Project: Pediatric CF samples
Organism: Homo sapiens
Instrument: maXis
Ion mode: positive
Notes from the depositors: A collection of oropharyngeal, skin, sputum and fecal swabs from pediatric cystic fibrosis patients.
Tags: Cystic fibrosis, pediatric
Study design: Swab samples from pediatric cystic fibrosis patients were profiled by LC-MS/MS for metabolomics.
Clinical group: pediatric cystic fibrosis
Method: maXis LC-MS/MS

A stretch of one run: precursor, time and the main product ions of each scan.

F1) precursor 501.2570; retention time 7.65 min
501.2564; 1.00
445.1939; 0.31
215.0407; 0.27
371.1217; 0.17
427.1818; 0.16
399.1873; 0.13
401.2040; 0.09
446.1979; 0.08
345.1412; 0.07
389.1325; 0.06
343.1227; 0.05
372.1251; 0.05
233.0537; 0.04
327.1271; 0.03

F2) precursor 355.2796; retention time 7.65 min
355.2794; 1.00
135.1113; 0.14
339.2174; 0.09
321.2064; 0.08
311.1864; 0.07
121.0967; 0.06
95.1064; 0.06
105.0680; 0.05
172.0140; 0.05
271.0804; 0.05
156.1034; 0.04
220.1262; 0.04
109.0934; 0.04
329.1928; 0.04

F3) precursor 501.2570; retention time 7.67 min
501.2569; 1.00
445.1936; 0.34
371.1194; 0.20
215.0406; 0.20
399.1873; 0.15
427.1826; 0.12
343.1217; 0.11
345.1407; 0.10
401.2022; 0.07
446.1974; 0.06
389.1320; 0.06
372.1220; 0.04
158.9793; 0.04
233.0545; 0.04

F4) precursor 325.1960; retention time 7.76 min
186.2176; 1.00
325.1939; 0.23
110.9704; 0.10
269.1353; 0.07
187.2205; 0.05
184.2046; 0.05
107.0802; 0.03
150.0255; 0.03
161.1299; 0.03
165.0396; 0.03
93.0642; 0.03
189.1607; 0.03
238.0648; 0.03
135.0747; 0.03

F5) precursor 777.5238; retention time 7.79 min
445.2303; 1.00
355.2795; 0.87
446.2338; 0.23
356.2834; 0.17
447.2346; 0.04
389.1671; 0.04
357.2864; 0.03

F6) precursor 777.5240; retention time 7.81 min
445.2297; 1.00
355.2794; 0.81
446.2343; 0.21
356.2816; 0.19
447.2362; 0.04
184.0725; 0.03
389.1697; 0.03
133.0825; 0.03
461.2207; 0.02
357.2907; 0.02

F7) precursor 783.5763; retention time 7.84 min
355.2607; 1.00
445.2310; 0.32
356.2638; 0.30
373.2706; 0.13
357.2744; 0.11
133.0817; 0.07
177.1084; 0.05
184.0709; 0.05
319.2365; 0.04
374.2684; 0.04
446.2357; 0.04
166.0878; 0.04
245.1503; 0.03
337.2549; 0.03

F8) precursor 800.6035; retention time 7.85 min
355.2618; 1.00
356.2643; 0.28
373.2712; 0.17
445.2289; 0.14
133.0830; 0.12
357.2747; 0.10
184.0703; 0.09
729.5393; 0.08
177.1082; 0.07
747.5551; 0.07
377.2688; 0.06
374.2743; 0.05
446.2408; 0.05
337.2586; 0.05

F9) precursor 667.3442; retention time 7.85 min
365.1340; 1.00
325.1951; 0.49
311.2538; 0.30
133.0827; 0.26
366.1372; 0.26
177.1091; 0.23
664.4684; 0.18
326.1982; 0.10
665.4688; 0.08
221.1376; 0.06
665.2016; 0.06
355.2786; 0.06
312.2571; 0.06
327.1990; 0.06

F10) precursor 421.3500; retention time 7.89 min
180.9856; 1.00
152.9916; 0.87
162.9764; 0.41
134.9815; 0.19
198.9972; 0.17
98.9787; 0.06
237.0499; 0.05
89.0547; 0.05
165.0496; 0.04
149.1285; 0.04
327.1721; 0.03
179.0549; 0.03
267.2162; 0.03
93.0618; 0.03

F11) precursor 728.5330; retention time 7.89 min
377.2635; 1.00
374.2555; 0.30
378.2682; 0.13
374.7573; 0.12
133.0817; 0.06
177.1083; 0.05
375.2578; 0.04
551.3948; 0.02
551.8993; 0.02
311.2965; 0.02

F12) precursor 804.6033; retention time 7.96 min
133.0811; 1.00
177.1067; 0.59
221.1348; 0.35
498.2720; 0.35
355.2771; 0.32
89.0560; 0.30
283.1763; 0.29
497.2673; 0.27
356.2603; 0.26
184.0680; 0.25
804.5991; 0.20
197.2210; 0.19
801.4484; 0.19
283.2621; 0.18

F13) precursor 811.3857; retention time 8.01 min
497.2697; 1.00
184.0697; 0.54
498.2691; 0.21
337.1030; 0.09
499.2792; 0.08
177.1118; 0.04
133.0802; 0.03
185.0729; 0.03
89.0561; 0.03
809.5576; 0.03
221.1408; 0.02

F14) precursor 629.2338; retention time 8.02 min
629.2322; 1.00
261.1069; 0.37
409.1239; 0.32
507.1941; 0.14
410.1272; 0.06
133.0820; 0.05
325.1978; 0.05
262.1121; 0.04
89.0541; 0.03
508.1981; 0.03
177.1078; 0.02
287.0864; 0.02
163.0730; 0.02
189.0134; 0.02

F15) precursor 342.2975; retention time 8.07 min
105.0292; 1.00
163.0710; 0.26
283.2582; 0.16
86.0923; 0.15
107.0857; 0.10
132.0974; 0.10
87.0945; 0.10
79.0499; 0.09
159.1150; 0.08
77.0333; 0.08
164.0731; 0.08
95.0779; 0.07
188.0383; 0.07
119.0788; 0.07

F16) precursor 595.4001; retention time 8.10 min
335.1869; 1.00
317.1735; 0.47
301.1987; 0.37
319.2089; 0.27
336.1917; 0.23
133.0812; 0.07
320.2044; 0.05
318.1791; 0.04
337.2241; 0.04
593.3936; 0.04
302.2013; 0.04
337.1896; 0.03
355.2315; 0.03
89.0539; 0.03

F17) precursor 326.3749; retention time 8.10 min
326.3739; 1.00
186.2179; 0.52
109.0952; 0.08
187.2195; 0.08
81.0645; 0.08
184.2047; 0.05
93.0615; 0.05
105.0666; 0.05
95.0811; 0.05
96.0819; 0.04
244.1940; 0.04
133.0956; 0.04
99.0769; 0.03
215.2545; 0.03

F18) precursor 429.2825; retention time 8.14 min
151.0713; 1.00
179.0671; 0.82
225.0708; 0.55
197.0780; 0.45
125.0921; 0.32
207.0629; 0.23
152.0744; 0.10
125.0547; 0.08
107.0821; 0.07
198.0827; 0.07
180.0692; 0.06
135.0747; 0.06
165.0535; 0.05
161.0585; 0.05

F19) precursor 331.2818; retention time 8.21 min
149.0554; 1.00
105.0300; 0.57
95.0803; 0.29
109.0971; 0.14
123.1108; 0.11
150.0597; 0.06
97.0982; 0.05
106.0305; 0.05
77.0339; 0.05
125.0918; 0.04
96.0869; 0.04
81.0650; 0.03
91.0482; 0.03
93.0655; 0.03

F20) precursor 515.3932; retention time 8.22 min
350.2573; 1.00
513.3514; 0.85
350.7568; 0.31
351.2575; 0.30
512.3016; 0.27
473.2972; 0.25
133.0840; 0.25
455.3047; 0.21
399.2806; 0.19
397.2657; 0.19
112.0248; 0.19
223.0433; 0.18
177.1104; 0.17
405.2489; 0.15

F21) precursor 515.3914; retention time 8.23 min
350.2540; 1.00
513.3497; 0.76
231.1381; 0.55
350.7608; 0.38
133.0827; 0.24
397.2746; 0.24
387.2381; 0.22
399.2890; 0.22
512.3043; 0.19
223.0480; 0.19
257.0748; 0.17
405.2540; 0.16
415.2751; 0.15
441.2852; 0.15

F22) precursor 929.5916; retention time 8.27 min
929.5906; 1.00
337.1017; 0.29
411.3597; 0.19
908.6064; 0.13
177.1054; 0.13
927.4828; 0.12
133.0824; 0.11
175.0909; 0.06
699.4515; 0.06
391.2074; 0.05
909.6089; 0.05
283.1757; 0.05
221.1361; 0.05
343.1850; 0.05

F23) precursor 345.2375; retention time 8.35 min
105.0285; 1.00
106.0326; 0.23
163.0685; 0.21
95.0791; 0.14
328.2992; 0.10
198.0495; 0.09
135.1124; 0.08
168.0194; 0.08
82.0672; 0.07
328.1755; 0.07
263.1613; 0.07
230.1394; 0.07
134.1099; 0.06
291.2711; 0.06

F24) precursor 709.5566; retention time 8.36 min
353.2634; 1.00
379.2786; 0.89
354.2654; 0.19
380.2834; 0.19
365.1316; 0.07
133.0819; 0.04
368.2797; 0.03
355.2692; 0.03
366.1329; 0.02
381.2864; 0.02

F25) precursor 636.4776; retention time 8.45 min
133.0818; 1.00
337.1025; 0.85
117.0871; 0.76
233.1696; 0.74
177.1094; 0.69
325.1953; 0.50
175.1291; 0.46
221.1328; 0.43
283.1718; 0.32
291.2151; 0.30
210.1123; 0.28
166.0841; 0.26
327.1884; 0.20
634.4492; 0.20

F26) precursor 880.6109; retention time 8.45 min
863.5781; 1.00
133.0820; 0.37
177.1087; 0.29
864.5887; 0.25
141.1603; 0.18
273.2346; 0.15
503.2985; 0.14
415.2439; 0.13
175.0921; 0.13
523.2808; 0.12
504.2991; 0.12
865.5828; 0.12
164.9177; 0.10
135.0966; 0.09

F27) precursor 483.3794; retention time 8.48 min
483.3803; 1.00
481.3575; 0.08
121.1011; 0.05
139.0921; 0.05
83.0443; 0.05
148.1170; 0.04
176.0423; 0.04
481.3231; 0.04
396.2744; 0.04
223.1182; 0.04
269.2257; 0.04
248.2102; 0.04
149.1219; 0.04
365.2320; 0.04

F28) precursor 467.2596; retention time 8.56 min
467.2591; 1.00
365.1985; 0.13
337.1216; 0.09
321.1840; 0.08
141.0882; 0.08
113.0163; 0.08
226.0890; 0.07
181.0760; 0.07
453.3259; 0.07
173.0941; 0.07
123.0435; 0.07
213.0211; 0.07
421.2781; 0.07
367.2284; 0.07

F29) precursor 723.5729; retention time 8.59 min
379.2793; 1.00
367.2809; 0.29
380.2835; 0.22
184.0709; 0.10
368.2825; 0.06
177.1113; 0.03
721.4507; 0.02
365.1355; 0.02
133.0797; 0.02

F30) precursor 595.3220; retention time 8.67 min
180.9849; 1.00
198.9998; 0.60
99.0021; 0.37
262.9911; 0.31
177.1076; 0.29
200.1657; 0.23
593.3981; 0.21
133.0829; 0.21
409.1292; 0.20
152.9897; 0.19
237.0499; 0.17
162.9754; 0.17
89.0163; 0.15
337.0633; 0.14

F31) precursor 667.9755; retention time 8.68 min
665.4341; 1.00
233.1728; 0.88
133.0834; 0.83
175.1289; 0.82
117.0869; 0.77
365.1325; 0.69
177.1088; 0.64
666.4352; 0.50
221.1358; 0.46
325.1962; 0.44
89.0548; 0.38
186.1229; 0.35
157.1184; 0.30
389.2527; 0.30

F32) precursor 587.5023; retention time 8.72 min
587.5016; 1.00
347.2604; 0.63
89.0547; 0.59
177.1085; 0.55
133.0802; 0.54
437.2310; 0.45
95.0809; 0.43
585.5399; 0.42
121.0992; 0.42
151.1408; 0.31
109.0966; 0.30
261.1107; 0.27
585.3741; 0.27
221.1462; 0.27

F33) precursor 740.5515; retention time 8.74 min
309.2763; 1.00
310.2805; 0.24
133.0818; 0.11
177.1090; 0.11
740.5457; 0.06
89.0566; 0.05
184.0717; 0.04
337.1039; 0.03
426.2969; 0.03
291.2642; 0.03
335.2901; 0.03
306.2775; 0.02
365.1351; 0.02
304.2639; 0.02

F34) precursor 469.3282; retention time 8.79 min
187.0339; 1.00
95.0787; 0.31
451.3063; 0.30
305.2754; 0.28
469.3266; 0.27
132.0867; 0.22
203.1806; 0.20
348.2914; 0.19
467.3143; 0.19
94.0756; 0.18
127.0092; 0.17
178.1012; 0.17
183.1159; 0.17
265.2503; 0.17

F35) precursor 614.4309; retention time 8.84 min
614.4305; 1.00
333.2018; 0.06
317.1700; 0.05
133.0811; 0.05
89.0545; 0.05
166.0854; 0.04
102.0637; 0.04
187.0328; 0.04
334.2024; 0.03
611.4204; 0.03
377.3181; 0.03
311.2820; 0.03
175.1080; 0.03
187.1510; 0.03

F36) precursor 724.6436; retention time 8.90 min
351.2846; 1.00
132.0980; 0.79
396.3460; 0.45
395.2753; 0.41
352.2870; 0.21
396.2776; 0.12
397.3476; 0.11
350.3403; 0.10
86.0911; 0.08
721.3766; 0.07
133.0998; 0.05
184.0701; 0.05
378.3380; 0.05
365.3003; 0.04

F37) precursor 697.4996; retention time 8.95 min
337.1028; 1.00
175.1304; 0.60
133.0820; 0.41
117.0865; 0.29
233.1716; 0.28
367.0636; 0.26
234.1789; 0.26
447.2992; 0.26
157.1194; 0.25
338.1055; 0.23
115.0715; 0.21
177.1089; 0.20
349.0525; 0.20
339.2841; 0.20

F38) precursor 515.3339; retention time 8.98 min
515.3330; 1.00
313.2663; 0.17
227.1249; 0.14
209.0419; 0.13
141.0914; 0.12
165.0486; 0.11
135.1167; 0.09
125.0916; 0.09
237.0378; 0.08
347.2045; 0.08
111.1115; 0.08
271.2758; 0.08
237.1091; 0.08
249.1109; 0.08

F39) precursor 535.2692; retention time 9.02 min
535.2684; 1.00
507.2724; 0.15
447.2177; 0.04
508.2703; 0.04
435.2497; 0.03
434.2426; 0.03
313.2293; 0.02
156.1362; 0.02
448.2698; 0.02
433.2061; 0.02
506.2265; 0.02
533.3588; 0.02
282.2718; 0.02
449.2244; 0.01

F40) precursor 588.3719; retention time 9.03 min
236.9994; 1.00
255.0095; 0.62
209.0057; 0.45
238.0012; 0.17
190.9909; 0.15
311.0702; 0.12
224.9975; 0.11
149.0539; 0.09
585.3840; 0.08
227.0202; 0.08
277.2086; 0.08
237.0711; 0.08
197.0070; 0.07
95.0838; 0.06

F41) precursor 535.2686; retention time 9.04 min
535.2678; 1.00
507.2770; 0.16
447.2140; 0.09
435.2480; 0.08
533.3742; 0.05
508.2746; 0.05
393.1985; 0.04
255.0849; 0.03
462.2328; 0.03
448.2213; 0.03
434.2487; 0.03
436.2563; 0.02
105.0639; 0.02
209.0806; 0.02

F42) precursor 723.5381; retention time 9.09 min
721.3732; 1.00
184.0698; 0.54
365.1337; 0.53
175.1301; 0.38
117.0886; 0.27
233.1699; 0.24
365.3051; 0.15
367.2599; 0.14
366.1393; 0.13
177.1069; 0.13
337.1017; 0.12
242.1858; 0.11
720.5934; 0.10
234.1768; 0.10

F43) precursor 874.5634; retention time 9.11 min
874.5627; 1.00
177.1104; 0.55
133.0833; 0.42
551.3744; 0.26
254.1409; 0.16
855.5103; 0.14
871.5339; 0.13
866.5500; 0.13
417.3697; 0.13
507.3400; 0.12
531.3648; 0.12
872.5059; 0.12
353.2674; 0.11
117.0870; 0.11

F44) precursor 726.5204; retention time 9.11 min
117.0883; 1.00
233.1706; 0.94
175.1303; 0.88
133.0831; 0.66
291.2148; 0.63
177.1084; 0.59
447.2933; 0.56
215.1420; 0.49
244.1590; 0.38
726.5146; 0.36
389.2478; 0.34
367.2679; 0.33
414.2978; 0.28
273.1849; 0.26

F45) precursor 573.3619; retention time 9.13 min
257.0263; 1.00
211.0200; 0.18
183.0266; 0.15
239.0152; 0.14
258.0301; 0.14
171.0259; 0.12
571.4058; 0.06
167.0311; 0.06
165.0147; 0.05
139.0346; 0.04
243.0087; 0.03
571.3292; 0.03
275.0430; 0.03
299.0719; 0.02

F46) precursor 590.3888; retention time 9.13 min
257.0267; 1.00
239.0165; 0.14
211.0208; 0.10
183.0260; 0.09
258.0299; 0.09
165.0149; 0.04
313.0893; 0.04
275.0365; 0.04
167.0304; 0.03

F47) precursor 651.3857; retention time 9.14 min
278.9875; 1.00
337.1022; 0.69
207.0029; 0.21
338.1053; 0.18
335.0511; 0.17
250.9919; 0.17
296.9983; 0.16
353.0609; 0.12
465.1908; 0.08
232.9806; 0.08
409.1262; 0.06
269.0011; 0.06
391.1136; 0.05
260.9785; 0.05

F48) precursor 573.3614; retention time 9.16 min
257.0267; 1.00
171.0273; 0.58
183.0240; 0.25
227.0876; 0.20
243.0092; 0.19
571.3925; 0.17
211.0197; 0.16
239.0196; 0.14
337.1017; 0.11
261.0197; 0.09
153.0164; 0.08
365.1345; 0.07
255.0137; 0.05
190.9924; 0.05

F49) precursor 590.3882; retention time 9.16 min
257.0266; 1.00
239.0157; 0.15
211.0208; 0.15
209.0051; 0.14
255.0099; 0.12
237.0002; 0.10
258.0296; 0.09
165.0145; 0.06
183.0275; 0.05
313.0893; 0.05
167.0293; 0.04
238.0016; 0.03
275.0352; 0.03
261.1046; 0.03

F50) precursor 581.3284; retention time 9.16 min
581.3281; 1.00
479.2585; 0.31
184.1660; 0.30
407.2016; 0.21
305.1315; 0.17
507.2531; 0.13
480.2628; 0.11
525.2687; 0.11
405.1871; 0.08
275.0469; 0.07
123.1174; 0.07
172.0300; 0.07
171.0269; 0.05
425.2057; 0.05

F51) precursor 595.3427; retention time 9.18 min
593.3270; 1.00
595.3438; 0.90
537.2635; 0.30
539.2808; 0.14
538.2621; 0.12
481.1993; 0.08
391.2065; 0.06
258.0258; 0.05
463.1966; 0.05
389.1176; 0.05
133.0802; 0.05
593.4475; 0.04
327.2208; 0.04
540.2761; 0.04

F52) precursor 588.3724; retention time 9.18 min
209.0045; 1.00
237.0005; 0.95
255.0106; 0.87
257.0264; 0.78
239.0161; 0.27
190.9926; 0.25
227.0146; 0.21
261.1065; 0.15
256.0142; 0.15
149.0566; 0.13
265.0661; 0.13
311.0763; 0.12
210.0055; 0.12
211.0208; 0.11

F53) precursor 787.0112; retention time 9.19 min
184.0708; 1.00
783.5652; 0.89
133.0812; 0.72
177.1092; 0.71
787.0080; 0.71
784.5742; 0.60
89.0555; 0.52
507.3445; 0.48
445.2312; 0.35
188.0988; 0.33
265.1602; 0.30
551.3841; 0.29
131.0641; 0.29
249.1051; 0.28

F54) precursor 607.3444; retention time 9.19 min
607.3430; 1.00
605.3262; 0.28
551.2786; 0.19
327.2225; 0.08
605.4146; 0.08
605.3746; 0.08
279.2261; 0.06
109.0963; 0.05
605.4587; 0.05
552.2675; 0.05
283.1714; 0.05
550.2747; 0.05
270.9993; 0.05
177.1095; 0.05

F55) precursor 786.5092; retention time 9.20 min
184.0702; 1.00
133.0824; 0.54
177.1093; 0.51
786.5045; 0.49
783.5742; 0.45
784.5641; 0.41
293.1373; 0.37
782.5562; 0.32
199.1246; 0.26
232.1276; 0.25
221.1344; 0.21
365.1328; 0.20
89.0558; 0.19
551.3654; 0.19

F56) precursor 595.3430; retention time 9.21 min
595.3433; 1.00
593.3273; 0.76
539.2844; 0.17
593.4122; 0.14
537.2645; 0.14
139.1055; 0.12
491.2690; 0.11
319.2182; 0.11
323.1952; 0.10
161.1288; 0.09
538.2552; 0.09
592.4339; 0.09
146.1905; 0.09
481.2040; 0.09

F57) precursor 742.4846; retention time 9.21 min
184.0700; 1.00
133.0814; 0.26
177.1107; 0.23
109.0981; 0.17
551.3781; 0.17
651.3293; 0.17
397.2310; 0.17
623.3408; 0.17
315.2821; 0.16
507.3365; 0.15
412.2856; 0.15
293.1347; 0.14
210.1094; 0.13
740.4933; 0.13

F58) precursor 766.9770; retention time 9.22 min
133.0834; 1.00
177.1082; 0.84
766.9785; 0.84
249.1128; 0.78
184.0696; 0.72
293.1379; 0.65
137.1309; 0.64
764.4974; 0.60
165.0853; 0.54
551.3719; 0.44
507.3393; 0.43
751.4142; 0.36
287.1249; 0.33
508.3461; 0.32

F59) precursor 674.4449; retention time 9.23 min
323.0747; 1.00
305.0638; 0.94
379.1371; 0.68
407.2020; 0.44
277.0701; 0.34
435.2005; 0.30
306.0674; 0.28
509.2752; 0.28
333.1306; 0.24
351.1403; 0.24
295.0795; 0.19
337.1003; 0.19
251.1264; 0.16
380.1387; 0.16

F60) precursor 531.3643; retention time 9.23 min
531.3621; 1.00
337.2665; 0.15
83.0823; 0.15
251.1233; 0.15
223.1285; 0.14
195.0942; 0.13
207.0674; 0.09
349.1725; 0.09
154.0849; 0.09
177.1192; 0.09
529.4049; 0.09
437.3318; 0.08
313.2450; 0.08
321.2211; 0.08

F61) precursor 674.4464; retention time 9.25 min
323.0748; 1.00
305.0647; 0.68
379.1388; 0.49
277.0659; 0.37
337.1016; 0.29
279.1172; 0.26
407.2008; 0.26
435.2047; 0.25
671.4825; 0.21
509.2775; 0.21
672.4814; 0.21
333.1303; 0.19
380.1387; 0.18
324.0762; 0.16

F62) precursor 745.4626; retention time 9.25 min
184.0708; 1.00
745.4592; 0.34
293.1360; 0.21
743.4911; 0.17
133.0828; 0.15
177.1058; 0.14
742.5164; 0.12
742.9839; 0.12
742.4836; 0.12
249.1130; 0.10
221.1388; 0.10
199.1263; 0.09
493.2033; 0.07
175.0934; 0.07

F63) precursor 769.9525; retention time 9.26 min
184.0695; 1.00
769.9573; 0.39
767.5021; 0.23
365.1323; 0.15
709.5062; 0.13
766.9713; 0.11
293.1349; 0.09
507.3541; 0.08
175.1315; 0.08
752.5135; 0.08
210.1134; 0.08
137.1049; 0.07
177.1119; 0.07
137.1293; 0.06

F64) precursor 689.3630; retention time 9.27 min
689.3594; 1.00
687.4840; 0.44
479.2590; 0.40
497.2742; 0.32
480.2584; 0.14
197.0061; 0.13
423.1955; 0.11
215.0098; 0.08
633.3107; 0.07
271.0791; 0.07
407.2362; 0.07
335.2186; 0.06
686.9506; 0.05
243.0846; 0.05

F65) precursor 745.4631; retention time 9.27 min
184.0698; 1.00
745.4717; 0.13
743.5020; 0.09
507.3460; 0.08
742.4909; 0.08
249.1135; 0.08
293.1368; 0.08
445.2275; 0.07
337.0999; 0.07
133.0819; 0.06
177.1103; 0.06
308.2892; 0.06
166.0874; 0.05
707.5181; 0.05

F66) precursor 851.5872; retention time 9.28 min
508.4701; 1.00
832.5784; 0.48
833.5833; 0.44
490.4612; 0.24
849.6088; 0.22
184.0681; 0.22
283.2639; 0.20
509.4708; 0.20
510.4867; 0.20
782.5658; 0.19
309.2783; 0.18
177.1081; 0.17
849.6592; 0.16
835.5976; 0.14

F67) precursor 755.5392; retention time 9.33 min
184.0706; 1.00
233.1695; 0.74
175.1298; 0.68
291.2113; 0.43
117.0883; 0.32
560.4958; 0.30
349.2543; 0.24
621.4125; 0.22
505.3370; 0.20
215.1386; 0.19
244.1627; 0.17
337.1055; 0.17
465.3412; 0.17
389.2509; 0.17

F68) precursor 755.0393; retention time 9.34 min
117.0864; 1.00
175.1302; 0.84
233.1694; 0.81
291.2135; 0.67
184.0712; 0.59
186.1199; 0.33
560.5106; 0.28
115.0714; 0.26
505.3369; 0.25
407.2982; 0.24
157.1188; 0.24
99.0759; 0.23
679.4617; 0.22
389.2484; 0.22

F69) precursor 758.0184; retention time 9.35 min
184.0702; 1.00
758.0188; 0.10
505.3305; 0.06
185.0736; 0.05
117.0874; 0.05
560.4971; 0.05
755.5459; 0.04
447.2881; 0.04
722.5493; 0.04
175.1307; 0.03
621.4149; 0.03
561.5085; 0.03
157.1193; 0.03
563.3735; 0.03

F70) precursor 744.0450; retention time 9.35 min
184.0689; 1.00
175.1290; 0.19
133.0826; 0.17
177.1091; 0.14
117.0877; 0.12
308.2908; 0.11
741.5345; 0.11
311.2945; 0.11
271.2586; 0.10
233.1739; 0.09
505.3482; 0.08
561.5078; 0.08
425.3139; 0.08
260.2266; 0.07

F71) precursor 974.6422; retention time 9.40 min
615.4941; 1.00
353.2658; 0.83
261.2173; 0.62
616.4966; 0.35
354.2649; 0.21
617.5028; 0.20
971.6268; 0.16
747.9471; 0.16
585.3945; 0.13
262.2186; 0.13
187.1514; 0.12
425.2484; 0.12
357.2537; 0.12
172.1375; 0.11

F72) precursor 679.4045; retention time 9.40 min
679.4013; 1.00
337.1015; 0.41
365.1331; 0.34
677.3856; 0.24
366.1360; 0.18
121.0961; 0.14
677.4264; 0.11
549.2795; 0.09
253.0651; 0.08
623.3358; 0.07
177.1107; 0.06
293.2093; 0.06
163.0984; 0.06
321.0554; 0.06

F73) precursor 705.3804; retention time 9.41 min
705.3755; 1.00
365.1342; 0.48
702.4549; 0.39
703.4382; 0.34
703.4921; 0.27
361.1575; 0.25
351.0691; 0.20
175.1305; 0.19
476.2362; 0.17
649.3259; 0.17
702.5015; 0.14
702.9501; 0.10
369.0826; 0.09
177.1086; 0.09

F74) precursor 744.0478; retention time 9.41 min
184.0703; 1.00
117.0875; 0.13
291.2139; 0.11
233.1725; 0.11
177.1089; 0.11
221.1371; 0.11
175.1252; 0.10
389.2520; 0.08
133.0807; 0.07
311.2891; 0.07
232.1280; 0.06
176.1316; 0.06
742.4996; 0.06
157.1136; 0.06

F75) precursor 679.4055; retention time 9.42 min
679.3987; 1.00
365.1342; 0.68
677.3862; 0.40
337.1033; 0.26
366.1347; 0.13
188.1003; 0.08
549.2731; 0.07
151.1054; 0.06
338.1054; 0.06
282.2717; 0.06
349.2776; 0.06
491.2168; 0.06
623.3312; 0.06
277.2161; 0.06

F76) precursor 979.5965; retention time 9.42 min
979.5994; 1.00
976.6990; 0.25
354.2699; 0.13
353.2639; 0.11
237.2279; 0.11
368.2090; 0.11
472.2682; 0.10
493.3014; 0.10
215.9920; 0.10
309.2677; 0.10
533.3603; 0.10
494.3022; 0.09
494.3683; 0.09
517.2817; 0.09

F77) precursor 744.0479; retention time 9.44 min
184.0710; 1.00
175.1294; 0.23
177.1118; 0.18
185.0743; 0.14
233.1700; 0.12
742.5468; 0.09
117.0862; 0.09
291.2176; 0.07
133.0826; 0.07
306.2829; 0.07
176.1321; 0.07
234.1733; 0.07
742.0290; 0.07
221.1387; 0.07

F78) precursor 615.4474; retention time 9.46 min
615.4452; 1.00
335.2130; 0.48
613.4448; 0.35
337.2475; 0.12
336.2254; 0.12
612.4556; 0.10
319.2216; 0.10
351.2928; 0.08
398.3664; 0.08
312.2985; 0.08
613.3805; 0.08
415.2746; 0.07
133.0822; 0.07
190.1500; 0.07

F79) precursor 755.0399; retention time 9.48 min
175.1312; 1.00
233.1716; 0.93
115.0725; 0.79
184.0696; 0.66
117.0872; 0.56
389.2538; 0.46
349.2592; 0.41
157.1188; 0.31
447.2891; 0.30
755.0397; 0.28
173.1167; 0.27
621.4258; 0.27
503.3220; 0.27
99.0763; 0.26

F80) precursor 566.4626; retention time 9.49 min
311.2903; 1.00
170.1496; 0.33
207.1322; 0.25
312.3047; 0.19
564.3782; 0.16
309.1733; 0.13
233.0783; 0.12
95.0441; 0.11
227.1725; 0.11
133.0974; 0.11
337.1228; 0.10
493.3488; 0.10
236.1724; 0.10
200.1460; 0.10

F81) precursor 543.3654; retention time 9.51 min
543.3674; 1.00
541.4199; 0.19
256.2304; 0.11
351.2949; 0.11
177.1622; 0.10
174.1292; 0.10
358.2854; 0.10
289.1712; 0.09
109.1004; 0.08
117.0668; 0.08
159.1147; 0.08
173.1130; 0.08
83.0534; 0.08
431.3140; 0.07

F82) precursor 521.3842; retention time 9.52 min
311.2938; 1.00
323.2962; 0.25
312.2972; 0.17
163.0739; 0.16
163.1084; 0.11
521.3796; 0.11
97.0619; 0.10
519.3050; 0.10
164.0766; 0.09
313.3029; 0.08
139.1075; 0.08
428.4075; 0.07
269.1429; 0.07
167.0673; 0.07

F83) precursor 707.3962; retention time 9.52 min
707.3956; 1.00
651.3341; 0.14
577.2575; 0.07
365.1313; 0.05
652.3340; 0.04
296.0083; 0.04
595.2770; 0.03
414.2954; 0.02
365.2975; 0.02
477.2070; 0.02
705.3818; 0.02
607.3483; 0.02
533.2671; 0.02
505.2756; 0.02

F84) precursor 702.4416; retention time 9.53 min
295.0067; 1.00
313.0174; 0.70
223.0203; 0.29
369.0807; 0.27
248.9978; 0.19
267.0127; 0.13
425.1412; 0.13
296.0121; 0.09
351.0684; 0.09
702.4446; 0.08
251.0148; 0.06
314.0171; 0.06
370.0854; 0.04
239.0168; 0.04

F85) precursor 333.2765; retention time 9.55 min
149.0567; 1.00
105.0293; 0.88
150.0591; 0.15
106.0334; 0.07
107.0810; 0.04
135.1152; 0.03
91.0490; 0.03
121.1004; 0.03
81.0643; 0.02
93.0654; 0.02
95.0811; 0.02

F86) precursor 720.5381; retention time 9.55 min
525.2663; 1.00
497.2705; 0.59
423.1983; 0.42
184.0701; 0.41
621.3267; 0.34
385.0752; 0.30
526.2682; 0.29
469.2070; 0.27
367.1362; 0.26
395.1329; 0.23
337.1000; 0.22
157.1198; 0.20
117.0877; 0.20
441.2058; 0.20

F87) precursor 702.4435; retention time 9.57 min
295.0080; 1.00
313.0154; 0.79
333.0334; 0.27
267.0145; 0.22
351.0713; 0.22
223.0201; 0.18
296.0068; 0.15
369.0811; 0.13
315.0264; 0.13
425.1444; 0.12
323.0724; 0.11
249.0070; 0.09
276.9916; 0.09
283.0100; 0.08

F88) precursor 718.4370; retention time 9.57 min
236.9994; 1.00
184.0717; 0.92
367.1386; 0.89
311.0722; 0.86
423.1986; 0.85
525.2663; 0.73
339.0667; 0.72
311.0019; 0.72
293.0630; 0.61
283.0093; 0.58
255.0121; 0.53
264.9980; 0.52
321.0551; 0.51
333.0392; 0.50

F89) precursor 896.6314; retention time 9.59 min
572.5240; 1.00
554.5099; 0.58
573.5297; 0.33
283.2614; 0.26
555.5152; 0.19
574.5318; 0.12
484.3856; 0.11
556.5230; 0.08
536.5065; 0.06
307.2569; 0.06
165.0886; 0.06
421.3321; 0.06
449.3248; 0.06
166.0911; 0.05

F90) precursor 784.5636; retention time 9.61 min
782.5646; 1.00
784.5688; 0.39
175.1292; 0.36
233.1730; 0.33
117.0870; 0.31
184.0716; 0.23
186.1204; 0.22
291.2142; 0.21
723.4913; 0.19
505.3358; 0.14
447.2924; 0.14
389.2489; 0.14
215.1418; 0.14
157.1185; 0.13

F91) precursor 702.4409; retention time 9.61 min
295.0066; 1.00
313.0172; 0.80
248.9998; 0.38
315.0330; 0.37
267.0113; 0.33
297.0208; 0.32
369.0810; 0.29
223.0206; 0.26
296.0117; 0.17
323.0739; 0.16
425.1441; 0.13
314.0197; 0.13
333.0346; 0.08
221.0067; 0.07
